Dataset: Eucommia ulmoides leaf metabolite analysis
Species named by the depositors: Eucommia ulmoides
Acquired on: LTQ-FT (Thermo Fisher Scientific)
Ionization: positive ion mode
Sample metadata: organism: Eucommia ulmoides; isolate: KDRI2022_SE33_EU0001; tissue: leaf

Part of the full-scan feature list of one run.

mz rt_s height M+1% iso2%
726.244 1541 2.4e4 - -
1080.322 1541 2.3e4 - -
892.330 1541 2.1e4 - -
441.233 1541 1.9e4 - -
538.296 1541 1.6e4 - -
406.250 1541 1.5e4 - -
765.281 1543 4.7e4 36 -
765.256 1543 4.7e4 28 -
760.326 1543 3.7e4 - -
760.302 1543 3.1e4 41 -
406.232 1543 2.6e4 - -
745.229 1543 2.4e4 98 -
411.199 1545 7.9e4 19 -
389.217 1545 2.8e4 - -
568.181 1545 2.4e4 - -
411.188 1545 1.7e4 - -
209.154 1545 1.6e4 - -
471.129 1547 2.9e4 - -
789.246 1550 2.0e4 - -
561.186 1550 1.6e4 - -
307.998 1550 1.3e4 - -
476.175 1552 2.9e4 - -
531.150 1553 2.0e4 - -
663.219 1555 2.7e4 - -
700.249 1555 1.6e4 44 -
540.302 1555 1.5e4 - -
1443.341 1555 1.5e4 - -
556.218 1557 4.0e4 29 -
521.184 1557 3.4e4 28 -
387.191 1557 3.3e4 16 -
753.259 1557 2.3e4 - -
748.304 1557 2.3e4 42 -
379.038 1557 2.2e4 - -
705.204 1557 2.1e4 43 -
416.154 1557 2.1e4 - -
1019.339 1557 2.0e4 - -
481.116 1557 2.0e4 - -
623.165 1557 1.7e4 - -
481.126 1557 1.6e4 - -
381.618 1557 1.6e4 - -
387.197 1557 1.5e4 - -
280.598 1557 1.5e4 - -
1014.383 1557 1.5e4 - -
1172.277 1557 1.4e4 - -
561.205 1559 2.1e4 33 61
476.161 1559 1.7e4 30 -
591.205 1561 6.0e4 19 -
586.250 1561 5.5e4 42 -
441.233 1561 2.3e4 - -
563.210 1566 7.8e4 14 -
558.255 1566 5.9e4 36 -
379.039 1566 2.8e4 - -
623.198 1566 2.6e4 - -
1171.274 1566 2.3e4 - -
411.199 1566 2.0e4 - -
1010.238 1566 1.8e4 83 -
236.184 1566 1.5e4 - -
806.273 1567 4.4e4 32 -
451.124 1567 2.6e4 34 -
811.228 1567 2.5e4 - -
389.216 1567 1.4e4 - -
571.200 1569 2.8e4 - -
771.196 1569 1.7e4 - -
771.221 1569 1.6e4 24 -
311.995 1569 1.4e4 - -
719.144 1570 6.2e4 34 -
697.129 1570 5.8e4 42 11
411.199 1570 3.3e4 23 -
566.245 1570 2.6e4 37 -
697.178 1570 2.6e4 22 -
389.217 1572 3.4e4 - -
697.149 1574 3.3e4 66 -
473.106 1574 2.5e4 27 -
538.286 1574 1.6e4 - -
463.210 1574 1.4e4 - -
458.260 1576 7.8e4 23 -
739.236 1576 5.9e4 34 -
482.108 1576 5.4e4 20 -
847.252 1576 5.2e4 23 -
482.117 1576 4.8e4 - -
380.032 1576 4.5e4 - -
731.240 1576 4.0e4 25 -
772.203 1576 2.6e4 - -
441.220 1576 2.6e4 - -
271.188 1576 2.5e4 - -
864.278 1576 2.0e4 - -
922.351 1576 1.9e4 - -
829.241 1576 1.9e4 - -
869.235 1576 1.9e4 - -
757.246 1576 1.7e4 - -
463.201 1576 1.5e4 - -
458.246 1576 1.3e4 - -
748.267 1578 2.9e4 31 -
753.223 1578 2.2e4 40 -
477.231 1581 1.9e4 - -
745.329 1582 1.4e4 45 -
291.080 1584 6.6e4 15 -
291.084 1584 4.7e4 - -
598.192 1584 4.0e4 30 -
455.100 1584 1.5e4 - -
581.166 1584 1.4e4 - -
705.237 1585 7.3e4 36 -
503.192 1585 3.9e4 - -
973.336 1585 2.9e4 - -
291.089 1585 2.0e4 - -
705.204 1585 1.9e4 35 -
1010.740 1585 1.5e4 - -
700.249 1585 1.4e4 - -
432.150 1587 3.2e4 - -
707.219 1587 1.9e4 - -
434.166 1589 6.3e4 - -
550.171 1589 2.3e4 - -
439.108 1589 2.0e4 16 -
449.197 1589 1.9e4 - -
427.218 1589 1.8e4 - -
434.153 1589 1.4e4 - -
469.132 1590 4.2e4 - -
464.177 1590 3.1e4 22 -
439.118 1590 1.4e4 - -
730.279 1595 2.1e4 34 -
735.235 1595 2.0e4 27 -
455.248 1597 4.6e4 - -
427.218 1597 3.9e4 - -
730.257 1597 3.0e4 23 -
735.212 1597 2.6e4 42 -
713.266 1597 2.5e4 - -
371.149 1597 2.1e4 - -
396.623 1597 2.0e4 - -
449.186 1597 1.7e4 - -
389.160 1597 1.5e4 - -
444.231 1597 1.4e4 - -
563.210 1599 1.8e4 - -
889.197 1602 5.5e4 52 18
380.032 1602 4.6e4 - -
433.594 1602 2.9e4 59 -
867.240 1602 2.5e4 29 -
271.188 1602 2.3e4 - -
433.603 1602 1.8e4 84 -
1154.772 1602 1.5e4 51 -
494.111 1602 1.4e4 79 -
501.161 1602 1.3e4 - -
889.177 1602 1.3e4 68 -
309.998 1604 4.6e4 - -
308.001 1604 3.9e4 - -
884.241 1604 3.4e4 45 -
436.181 1604 2.4e4 - -
311.995 1604 1.6e4 - -
433.607 1606 2.2e4 68 -
307.079 1606 2.1e4 - -
477.216 1606 1.6e4 - -
472.276 1608 5.9e4 21 -
455.235 1608 3.7e4 19 -
309.999 1608 3.7e4 - -
441.137 1608 2.6e4 - -
434.202 1608 1.7e4 25 -
436.182 1610 3.0e4 - -
561.194 1612 2.1e4 - -
307.079 1615 4.7e4 9 -
586.214 1615 2.3e4 34 -
253.071 1615 2.3e4 - -
302.117 1615 2.2e4 - -
556.239 1615 2.1e4 - -
591.169 1615 2.1e4 - -
1234.305 1615 1.5e4 71 -
302.121 1615 1.4e4 - -
799.157 1618 1.9e4 - -
352.075 1620 7.0e4 16 -
380.032 1620 4.9e4 25 11
613.140 1620 2.8e4 30 -
351.075 1620 2.8e4 - -
652.188 1620 2.4e4 - -
1177.260 1620 2.2e4 38 -
577.203 1620 2.0e4 - -
657.143 1620 1.9e4 - -
435.220 1620 1.9e4 - -
311.995 1620 1.5e4 - -
351.068 1622 5.1e4 - -
373.053 1622 3.0e4 - -
271.188 1622 2.5e4 - -
1155.244 1622 2.5e4 49 -
718.162 1624 5.6e4 22 -
723.118 1624 2.7e4 54 -
554.318 1626 4.2e4 43 -
959.347 1626 2.2e4 57 -
559.273 1627 5.6e4 21 -
416.154 1627 1.4e4 - -
673.121 1629 1.3e4 - -
419.170 1630 5.8e4 39 -
464.177 1630 5.2e4 21 -
434.202 1630 2.6e4 23 -
765.220 1632 5.2e4 31 -
760.265 1632 5.0e4 41 -
401.160 1632 3.2e4 - -
435.220 1632 3.0e4 - -
469.132 1632 2.6e4 - -
598.250 1632 2.4e4 - -
411.629 1632 1.9e4 - -
380.152 1632 1.8e4 - -
382.629 1632 1.4e4 - -
380.032 1634 5.1e4 16 -
